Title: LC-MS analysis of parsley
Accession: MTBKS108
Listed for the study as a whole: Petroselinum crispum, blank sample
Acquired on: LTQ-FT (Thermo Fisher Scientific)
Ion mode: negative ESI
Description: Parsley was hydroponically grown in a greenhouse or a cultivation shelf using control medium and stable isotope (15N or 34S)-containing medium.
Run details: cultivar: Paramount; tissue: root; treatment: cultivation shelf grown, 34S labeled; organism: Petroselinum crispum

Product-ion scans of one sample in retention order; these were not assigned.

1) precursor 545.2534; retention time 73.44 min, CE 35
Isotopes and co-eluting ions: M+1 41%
(226.974,69) / (269.225,82) / (293.155,12)
(339.832,33) / (343.323,19) / (357.363,25)
(377.135,16) / (381.445,47) / (402.436,22)
(418.188,100) / (427.243,75) / (447.460,37)
(477.470,23) / (481.205,59) / (483.042,28)
(488.471,41) / (499.171,73) / (500.516,14)
(509.354,33) / (527.074,56) / (528.289,21)
(536.994,14)

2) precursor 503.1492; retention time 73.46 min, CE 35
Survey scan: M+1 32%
(251.118,100) / (252.102,71) / (295.173,50)
(296.103,21) / (324.163,15) / (370.197,13)
(372.185,14) / (383.836,31) / (395.382,14)
(413.921,14) / (422.177,14) / (429.115,15)
(432.055,14) / (439.088,19) / (457.378,44)
(459.493,22) / (460.266,23) / (467.294,18)
(468.170,37) / (471.215,13) / (485.384,17)
(486.281,38)

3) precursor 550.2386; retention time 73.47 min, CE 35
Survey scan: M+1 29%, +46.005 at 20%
(253.990,13) / (261.316,3) / (272.209,5)
(280.124,4) / (290.016,13) / (308.103,48)
(316.325,3) / (330.121,12) / (344.158,3)
(351.985,3) / (365.984,3) / (368.359,5)
(384.222,100) / (452.349,6) / (454.346,14)
(488.730,2) / (504.097,3) / (504.735,3)
(506.263,15) / (514.264,11) / (531.517,3)
(532.475,7)

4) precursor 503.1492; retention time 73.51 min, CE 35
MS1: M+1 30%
(251.011,100) / (295.049,50) / (296.240,59)
(351.071,27) / (353.365,35) / (383.279,69)
(387.355,25) / (400.420,27) / (409.285,22)
(428.287,34) / (429.860,24) / (441.422,28)
(457.262,22) / (458.196,44) / (459.775,56)
(467.187,29) / (468.401,55) / (471.957,25)
(475.163,24) / (485.413,24) / (487.267,25)
(490.066,31)

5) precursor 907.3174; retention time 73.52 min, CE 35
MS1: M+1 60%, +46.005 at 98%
(491.123,6) / (520.577,4) / (521.479,6)
(534.458,4) / (535.489,4) / (545.540,3)
(589.259,15) / (681.242,31) / (683.313,3)
(695.289,10) / (699.279,20) / (711.301,15)
(713.467,17) / (731.482,32) / (838.048,5)
(845.525,4) / (847.585,4) / (851.263,4)
(877.334,17) / (884.714,4) / (889.429,100)
(890.152,4)

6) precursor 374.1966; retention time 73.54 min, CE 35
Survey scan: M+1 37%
(109.923,4) / (114.902,3) / (146.963,2)
(148.148,1) / (148.862,1) / (164.025,13)
(190.153,2) / (196.025,1) / (207.942,19)
(230.976,2) / (276.273,35) / (284.236,3)
(286.318,93) / (306.352,1) / (312.141,9)
(318.372,1) / (328.310,2) / (329.179,3)
(330.280,25) / (341.291,2) / (356.353,100)
(359.353,1)

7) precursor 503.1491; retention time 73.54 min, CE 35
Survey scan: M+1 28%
(175.093,15) / (251.095,27) / (252.017,90)
(295.331,57) / (296.271,71) / (334.027,14)
(361.295,23) / (366.399,34) / (400.475,19)
(408.292,14) / (416.122,14) / (436.043,23)
(450.485,16) / (456.808,32) / (457.807,33)
(460.382,100) / (467.343,27) / (468.169,57)
(475.856,26) / (477.479,26) / (485.365,14)
(486.157,45)

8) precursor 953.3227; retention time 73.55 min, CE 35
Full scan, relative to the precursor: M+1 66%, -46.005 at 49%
(339.153,13) / (401.282,12) / (471.128,13)
(531.321,15) / (581.374,18) / (597.341,63)
(625.186,9) / (700.246,20) / (713.153,10)
(756.840,49) / (757.467,81) / (772.374,12)
(777.011,43) / (777.615,33) / (788.486,9)
(801.048,10) / (814.433,11) / (815.478,62)
(833.349,26) / (905.015,18) / (906.488,9)
(935.278,100)

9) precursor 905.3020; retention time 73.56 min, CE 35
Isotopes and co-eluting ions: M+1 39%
(409.199,34) / (433.854,23) / (603.075,58)
(621.382,21) / (633.695,20) / (648.347,45)
(652.819,27) / (663.526,53) / (665.415,19)
(767.485,21) / (799.293,22) / (803.648,31)
(804.299,45) / (816.400,38) / (817.287,38)
(844.020,42) / (858.487,68) / (859.516,22)
(860.646,47) / (861.277,48) / (875.297,32)
(887.136,100)

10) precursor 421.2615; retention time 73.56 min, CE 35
(119.980,6) / (171.173,5) / (182.965,8)
(262.246,5) / (271.229,5) / (321.376,9)
(325.205,37) / (331.121,15) / (339.342,21)
(340.987,4) / (343.179,8) / (345.725,7)
(350.120,6) / (357.417,100) / (359.404,22)
(374.797,16) / (375.434,42) / (376.347,10)
(377.311,43) / (384.933,8) / (394.168,5)
(403.202,20)

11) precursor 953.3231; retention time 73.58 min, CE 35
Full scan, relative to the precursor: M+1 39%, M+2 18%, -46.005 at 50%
(371.035,7) / (383.176,7) / (531.324,19)
(581.393,25) / (597.160,37) / (679.300,7)
(729.477,6) / (739.347,6) / (755.436,7)
(757.268,100) / (759.083,8) / (771.470,15)
(772.970,12) / (777.409,37) / (789.281,17)
(811.166,15) / (815.274,41) / (829.270,10)
(833.177,31) / (905.384,13) / (920.772,8)
(935.338,80)

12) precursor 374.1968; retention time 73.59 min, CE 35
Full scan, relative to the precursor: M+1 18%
(110.138,1) / (115.023,2) / (147.098,1)
(164.067,13) / (208.026,23) / (258.246,31)
(276.256,43) / (284.102,1) / (286.330,81)
(304.352,2) / (316.833,2) / (328.372,2)
(330.151,38) / (331.038,2) / (338.193,2)
(346.196,2) / (355.303,17) / (356.247,100)
(357.242,2)

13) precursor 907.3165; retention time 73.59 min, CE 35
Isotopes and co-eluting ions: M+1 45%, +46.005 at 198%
(519.538,5) / (521.600,11) / (535.211,23)
(575.223,19) / (588.892,14) / (681.332,35)
(683.563,16) / (693.771,6) / (695.374,36)
(699.311,22) / (711.404,25) / (713.286,21)
(731.430,55) / (775.982,5) / (777.227,5)
(860.946,4) / (862.359,4) / (863.378,4)
(877.290,19) / (889.311,100) / (890.797,10)
(892.278,4)

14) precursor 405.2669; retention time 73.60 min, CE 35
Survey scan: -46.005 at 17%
(207.191,1) / (223.203,2) / (275.706,2)
(290.094,2) / (320.859,1) / (329.274,6)
(341.299,37) / (359.205,100) / (361.382,16)
(369.293,2) / (373.345,4) / (387.346,15)
(389.702,2)

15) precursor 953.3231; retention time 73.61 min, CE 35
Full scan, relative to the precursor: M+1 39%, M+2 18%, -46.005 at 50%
(401.349,17) / (532.419,14) / (581.379,12)
(597.239,13) / (598.132,26) / (683.091,15)
(684.198,15) / (711.943,12) / (756.199,18)
(757.490,100) / (758.257,82) / (771.590,20)
(777.338,36) / (778.290,71) / (790.515,12)
(811.140,12) / (815.412,14) / (816.348,13)
(817.945,27) / (830.386,23) / (853.727,12)
(936.187,54)

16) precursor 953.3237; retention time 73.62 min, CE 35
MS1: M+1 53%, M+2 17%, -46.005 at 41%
(355.318,10) / (531.533,11) / (597.350,31)
(653.255,9) / (683.413,12) / (745.187,23)
(756.105,18) / (757.353,100) / (759.229,9)
(771.256,14) / (772.549,11) / (777.262,75)
(789.354,29) / (815.331,37) / (817.418,10)
(819.375,8) / (833.178,9) / (884.016,10)
(905.273,16) / (909.464,10) / (931.015,8)
(935.248,26)

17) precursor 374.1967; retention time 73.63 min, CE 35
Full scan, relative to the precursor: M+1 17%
(109.995,3) / (114.965,5) / (122.066,2)
(147.107,3) / (148.102,2) / (163.991,13)
(208.099,18) / (247.807,2) / (258.180,28)
(276.311,38) / (286.269,100) / (289.900,1)
(300.893,2) / (312.378,6) / (318.226,2)
(328.324,3) / (330.376,41) / (330.997,1)
(337.283,1) / (338.260,2) / (356.303,84)
(357.086,2)

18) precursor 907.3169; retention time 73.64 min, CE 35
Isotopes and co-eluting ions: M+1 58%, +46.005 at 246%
(519.136,5) / (521.375,17) / (535.413,22)
(563.475,4) / (575.366,5) / (589.107,4)
(590.713,4) / (621.408,7) / (681.311,47)
(683.444,12) / (695.434,48) / (699.248,18)
(711.216,9) / (713.189,16) / (731.330,47)
(765.733,4) / (770.238,4) / (840.980,9)
(861.279,7) / (877.257,10) / (888.460,7)
(889.438,100)

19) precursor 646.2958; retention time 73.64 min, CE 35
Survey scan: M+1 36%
(210.067,10) / (254.122,27) / (272.125,100)
(290.137,3) / (306.166,6) / (308.104,16)
(373.376,40) / (388.187,3) / (394.343,3)
(487.312,3) / (508.432,3) / (517.159,7)
(542.169,4) / (558.774,4) / (559.600,5)
(600.224,14) / (610.214,8) / (614.243,8)
(618.508,3) / (623.796,5) / (624.502,3)
(628.297,5)

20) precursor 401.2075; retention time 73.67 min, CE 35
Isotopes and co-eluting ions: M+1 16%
(165.185,2) / (167.038,2) / (189.177,2)
(191.149,1) / (203.214,3) / (232.042,2)
(234.231,1) / (245.201,2) / (254.154,2)
(255.127,2) / (272.314,3) / (274.201,5)
(286.217,1) / (314.251,3) / (339.295,2)
(355.283,2) / (357.273,100) / (358.049,2)
(369.123,8) / (383.226,2)

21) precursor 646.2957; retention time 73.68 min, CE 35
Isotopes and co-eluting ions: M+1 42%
(210.093,12) / (254.080,20) / (262.985,1)
(272.167,100) / (305.948,1) / (308.194,23)
(373.374,16) / (388.358,1) / (508.105,1)
(517.222,2) / (523.605,2) / (556.548,3)
(578.093,2) / (588.504,1) / (600.453,5)
(601.609,3) / (603.584,2) / (609.396,3)
(611.012,2) / (617.148,1) / (623.868,4)
(628.277,6)

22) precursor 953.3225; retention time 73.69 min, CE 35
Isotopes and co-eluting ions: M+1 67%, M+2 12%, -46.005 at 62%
(308.111,12) / (355.102,21) / (383.239,12)
(597.225,15) / (607.384,13) / (658.164,18)
(756.242,21) / (757.212,79) / (758.281,100)
(771.112,11) / (777.321,37) / (790.594,16)
(816.305,22) / (818.299,27) / (834.331,13)
(905.517,27) / (906.353,18) / (909.814,17)
(910.631,18) / (922.424,11) / (935.408,19)
(936.348,63)

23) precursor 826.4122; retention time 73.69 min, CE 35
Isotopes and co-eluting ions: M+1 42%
(614.284,1) / (707.548,1) / (746.435,8)
(764.395,2) / (782.437,100) / (808.508,2)

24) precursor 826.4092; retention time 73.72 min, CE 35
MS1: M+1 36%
(707.128,1) / (710.669,2) / (746.543,12)
(764.323,2) / (781.936,19) / (782.589,100)
(802.925,1) / (808.266,2)

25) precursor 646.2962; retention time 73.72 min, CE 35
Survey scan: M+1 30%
(210.130,1) / (254.160,28) / (272.148,100)
(273.011,2) / (306.146,4) / (308.215,11)
(373.318,16) / (503.851,2) / (516.946,4)
(532.577,1) / (582.427,1) / (600.152,4)
(602.229,3) / (609.847,2) / (627.419,3)
(628.246,4)

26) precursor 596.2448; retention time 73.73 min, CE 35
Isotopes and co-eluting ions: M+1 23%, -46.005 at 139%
(266.231,1) / (323.293,1) / (382.066,1)
(390.222,1) / (432.291,3) / (444.468,2)
(510.251,28) / (514.570,3) / (520.528,1)
(524.342,1) / (532.044,1) / (542.294,6)
(546.281,70) / (547.558,2) / (551.167,3)
(552.346,6) / (553.394,3) / (560.131,4)
(564.212,9) / (575.659,2) / (578.232,100)

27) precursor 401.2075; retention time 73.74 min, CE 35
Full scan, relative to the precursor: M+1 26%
(165.137,2) / (167.104,1) / (189.012,2)
(203.109,5) / (229.129,1) / (245.029,1)
(272.072,3) / (274.218,6) / (286.343,1)
(314.175,5) / (339.229,4) / (355.090,2)
(357.290,100) / (369.135,9) / (382.993,3)

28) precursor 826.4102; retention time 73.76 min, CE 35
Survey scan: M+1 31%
(707.304,2) / (746.494,7) / (764.270,1)
(782.416,100)

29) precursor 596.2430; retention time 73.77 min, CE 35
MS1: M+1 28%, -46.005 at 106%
(495.020,1) / (500.293,2) / (510.255,20)
(531.731,1) / (542.191,5) / (545.636,2)
(546.341,48) / (549.452,2) / (551.179,2)
(552.163,2) / (560.433,5) / (564.310,9)
(566.705,1) / (578.174,100)

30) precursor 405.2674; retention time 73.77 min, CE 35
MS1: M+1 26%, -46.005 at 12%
(153.048,1) / (192.132,2) / (233.252,2)
(286.286,6) / (309.089,1) / (318.283,5)
(329.236,13) / (337.060,1) / (340.809,4)
(343.318,3) / (345.269,2) / (359.223,100)
(360.689,5) / (361.421,20) / (373.441,5)
(387.388,12)

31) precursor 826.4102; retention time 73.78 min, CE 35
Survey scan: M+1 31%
(708.528,1) / (710.652,2) / (746.392,5)
(747.593,9) / (763.184,1) / (764.370,1)
(765.394,3) / (780.670,3) / (782.458,77)
(783.440,100) / (785.587,1) / (808.633,1)
(809.575,1)

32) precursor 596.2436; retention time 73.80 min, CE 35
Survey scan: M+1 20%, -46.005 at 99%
(323.318,2) / (447.294,2) / (478.111,1)
(508.311,1) / (510.318,16) / (516.417,1)
(523.809,1) / (542.138,8) / (546.267,49)
(549.865,4) / (550.630,3) / (551.966,1)
(560.355,2) / (564.238,8) / (568.177,1)
(575.601,1) / (578.196,100) / (588.922,2)

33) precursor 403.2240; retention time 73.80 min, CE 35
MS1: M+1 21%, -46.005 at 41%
(152.060,2) / (219.272,1) / (249.158,2)
(257.004,1) / (304.315,1) / (331.121,2)
(339.313,22) / (341.341,1) / (342.684,3)
(345.421,1) / (357.299,100) / (358.422,2)
(359.279,14) / (369.227,2) / (383.294,2)
(385.275,11) / (387.393,2) / (389.354,1)

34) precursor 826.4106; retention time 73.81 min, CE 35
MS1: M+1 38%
(398.360,1) / (689.244,1) / (707.186,1)
(746.591,3) / (747.593,7) / (764.534,1)
(765.501,1) / (782.454,62) / (783.465,100)
(784.111,1) / (808.445,1) / (809.180,1)

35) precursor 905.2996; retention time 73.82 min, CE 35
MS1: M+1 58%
(306.026,22) / (408.937,66) / (509.399,52)
(547.533,21) / (585.448,34) / (590.241,87)
(603.457,28) / (697.418,34) / (753.400,21)
(784.152,42) / (799.116,40) / (806.482,35)
(808.536,37) / (843.721,38) / (844.654,44)
(853.721,50) / (858.861,40) / (861.763,52)
(865.217,100) / (875.211,26) / (876.675,18)
(887.038,76)

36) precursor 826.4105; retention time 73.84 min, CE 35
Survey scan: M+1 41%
(560.461,1) / (683.641,1) / (707.819,2)
(708.592,1) / (729.294,2) / (744.700,1)
(746.460,4) / (747.418,10) / (764.359,2)
(765.623,1) / (782.473,62) / (783.438,100)
(790.841,1) / (808.498,1) / (809.583,1)

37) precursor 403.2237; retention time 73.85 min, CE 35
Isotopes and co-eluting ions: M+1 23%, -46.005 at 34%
(274.190,2) / (311.107,1) / (325.727,1)
(339.289,27) / (357.294,100) / (359.291,9)
(375.225,2) / (385.287,9) / (388.064,1)

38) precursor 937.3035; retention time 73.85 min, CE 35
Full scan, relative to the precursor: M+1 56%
(641.663,1) / (799.387,100) / (891.074,1)
(905.409,5)

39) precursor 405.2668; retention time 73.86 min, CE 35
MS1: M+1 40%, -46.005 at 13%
(192.202,3) / (217.142,3) / (220.126,2)
(246.228,2) / (258.113,2) / (261.143,1)
(270.185,3) / (278.307,4) / (286.325,10)
(287.361,4) / (290.277,2) / (292.276,4)
(302.324,4) / (320.374,2) / (329.388,46)
(337.215,2) / (345.658,1) / (359.244,100)
(361.289,36) / (368.976,3) / (375.215,2)
(387.412,8)

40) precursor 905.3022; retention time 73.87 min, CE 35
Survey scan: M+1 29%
(272.260,45) / (409.277,100) / (573.347,31)
(599.228,52) / (603.152,32) / (661.240,31)
(668.239,30) / (711.179,36) / (729.319,41)
(787.697,25) / (817.288,37) / (838.737,24)
(840.431,25) / (843.707,23) / (844.658,59)
(850.085,39) / (858.601,25) / (861.296,28)
(870.122,46) / (873.585,62) / (887.008,66)
(888.155,23)

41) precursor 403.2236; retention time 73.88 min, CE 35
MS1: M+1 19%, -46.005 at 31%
(273.315,3) / (288.851,1) / (339.345,20)
(357.214,100) / (358.070,2) / (359.282,16)
(367.288,4) / (371.255,1) / (385.322,7)
(387.715,2)

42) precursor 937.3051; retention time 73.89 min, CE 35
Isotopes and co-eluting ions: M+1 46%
(799.285,100) / (892.654,1) / (905.277,3)

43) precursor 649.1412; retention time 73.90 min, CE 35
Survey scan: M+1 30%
(244.973,3) / (252.268,4) / (272.093,8)
(375.153,15) / (376.233,5) / (418.120,3)
(453.241,3) / (474.410,9) / (485.441,3)
(505.577,11) / (529.114,3) / (533.860,7)
(540.972,3) / (554.495,4) / (602.492,12)
(603.579,4) / (604.781,3) / (605.394,100)
(613.258,6) / (630.556,6) / (631.412,10)
(632.394,5)

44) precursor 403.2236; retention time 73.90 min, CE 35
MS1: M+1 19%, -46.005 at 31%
(192.022,10) / (243.216,4) / (258.310,3)
(260.158,15) / (275.303,3) / (276.290,3)
(286.278,22) / (287.361,9) / (292.232,4)
(301.242,3) / (302.284,4) / (318.308,27)
(329.282,76) / (341.407,31) / (343.245,3)
(344.401,4) / (346.387,4) / (359.303,100)
(360.723,6) / (361.413,55) / (373.262,8)
(387.271,12)

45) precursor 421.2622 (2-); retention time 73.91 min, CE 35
(171.209,8) / (201.047,6) / (228.970,7)
(301.269,7) / (314.415,8) / (321.400,17)
(325.248,53) / (329.120,6) / (335.187,7)
(339.555,10) / (341.328,11) / (347.310,10)
(353.595,6) / (357.365,100) / (359.425,21)
(360.048,12) / (375.093,73) / (377.366,32)
(389.178,21) / (393.362,9) / (403.193,25)
(404.274,12)

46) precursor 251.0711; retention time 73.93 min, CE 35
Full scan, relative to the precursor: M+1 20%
(166.812,10) / (169.078,18) / (179.074,7)
(194.942,9) / (206.208,19) / (207.143,69)
(208.130,53) / (209.155,17) / (222.030,49)
(223.243,100) / (235.053,5) / (236.155,6)

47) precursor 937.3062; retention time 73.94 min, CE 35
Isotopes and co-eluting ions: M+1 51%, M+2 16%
(799.334,100) / (893.560,1) / (905.388,2)

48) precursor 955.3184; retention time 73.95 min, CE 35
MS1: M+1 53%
(305.146,4) / (407.292,2) / (454.685,3)
(506.975,3) / (624.350,4) / (626.410,1)
(627.478,2) / (694.289,1) / (713.305,1)
(790.414,2) / (791.396,5) / (800.881,2)
(803.304,100) / (817.260,8) / (841.905,3)
(875.545,2) / (891.232,2) / (893.260,2)
(912.610,2) / (936.569,3) / (937.629,8)
(952.965,4)

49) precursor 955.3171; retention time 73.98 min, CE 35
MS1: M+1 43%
(461.255,2) / (523.737,1) / (526.060,3)
(583.358,1) / (584.495,2) / (626.259,2)
(638.337,1) / (683.261,1) / (759.213,2)
(763.535,1) / (777.588,2) / (803.242,100)
(803.866,1) / (817.389,9) / (859.313,1)
(909.926,1) / (927.920,3) / (937.056,3)

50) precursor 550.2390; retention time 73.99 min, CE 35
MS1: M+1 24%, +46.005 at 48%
(203.093,12) / (219.811,37) / (254.084,34)
(273.177,10) / (290.068,34) / (308.160,100)
(384.223,21) / (439.276,13) / (449.378,8)
(454.216,62) / (487.570,8) / (489.110,14)
(490.198,12) / (504.025,13) / (505.373,21)
(506.474,87) / (508.296,10) / (512.117,16)
(514.257,73) / (520.297,10) / (527.052,43)
(532.347,30)

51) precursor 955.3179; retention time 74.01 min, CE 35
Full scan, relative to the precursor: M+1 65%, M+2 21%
(600.533,1) / (682.867,2) / (801.719,1)
(803.238,100) / (815.998,2) / (817.237,6)
(864.784,1) / (936.125,1) / (937.097,2)

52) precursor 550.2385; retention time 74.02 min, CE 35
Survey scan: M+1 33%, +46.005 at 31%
(210.133,21) / (219.870,95) / (254.054,51)
(290.172,42) / (291.157,47) / (308.132,100)
(316.282,39) / (341.912,32) / (384.100,37)
(423.314,16) / (424.215,19) / (450.666,11)
(454.505,53) / (473.705,46) / (480.226,11)
(486.144,15) / (492.191,16) / (496.087,24)
(506.465,30) / (512.068,15) / (514.296,74)
(532.372,55)

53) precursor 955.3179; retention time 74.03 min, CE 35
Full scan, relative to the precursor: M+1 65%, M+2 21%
(524.213,1) / (569.531,1) / (605.794,1)
(683.733,2) / (738.172,2) / (759.238,3)
(790.287,1) / (803.316,27) / (804.340,100)
(818.528,4) / (824.617,2) / (912.396,1)
(925.098,3) / (937.236,5) / (938.257,6)

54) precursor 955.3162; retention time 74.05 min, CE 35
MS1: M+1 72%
(307.857,4) / (625.244,3) / (684.084,2)
(759.121,1) / (762.350,2) / (793.572,1)
(803.330,27) / (804.252,100) / (817.352,2)
(818.352,7) / (851.634,1) / (920.096,3)
(937.749,3) / (938.361,4)

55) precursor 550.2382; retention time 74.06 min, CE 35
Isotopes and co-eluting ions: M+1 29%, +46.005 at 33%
(170.110,8) / (201.810,9) / (219.790,56)
(236.006,16) / (254.212,41) / (290.161,48)
(308.191,100) / (346.713,12) / (389.336,9)
(428.399,28) / (452.081,19) / (454.289,81)
(462.152,10) / (489.784,29) / (492.344,7)
(504.228,8) / (505.839,32) / (506.682,23)
(512.168,27) / (513.950,19) / (531.684,8)
(532.311,42)

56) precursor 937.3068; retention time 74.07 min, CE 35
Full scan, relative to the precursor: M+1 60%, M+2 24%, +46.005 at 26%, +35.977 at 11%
(774.273,1) / (799.335,19) / (800.308,100)

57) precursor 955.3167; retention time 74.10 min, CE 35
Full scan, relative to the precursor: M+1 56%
(353.940,1) / (449.517,1) / (683.057,1)
(684.363,2) / (803.261,32) / (804.357,100)
(818.357,1) / (912.520,2) / (937.996,8)
(947.710,1)

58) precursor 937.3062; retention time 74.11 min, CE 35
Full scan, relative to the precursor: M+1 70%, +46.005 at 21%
(799.449,28) / (800.398,100)

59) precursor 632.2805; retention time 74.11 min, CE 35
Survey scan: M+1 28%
(179.004,5) / (210.201,7) / (254.057,22)
(272.173,100) / (307.890,4) / (349.962,5)
(359.283,38) / (456.503,3) / (467.202,3)
(488.460,3) / (493.722,5) / (503.458,3)
(525.690,4) / (550.217,4) / (563.965,10)
(570.133,9) / (589.339,5) / (593.543,5)
(599.424,3) / (613.745,4) / (615.046,4)
(616.315,6)

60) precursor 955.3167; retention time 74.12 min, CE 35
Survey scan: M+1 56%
(505.369,1) / (599.318,4) / (609.471,7)
(628.150,4) / (645.312,2) / (646.935,11)
(667.166,7) / (683.863,1) / (697.567,6)
(704.696,2) / (803.301,7) / (804.351,51)
(805.230,100) / (809.757,1) / (817.414,1)
(838.329,2) / (850.402,2) / (885.684,3)
(913.289,8) / (937.501,1) / (939.325,4)
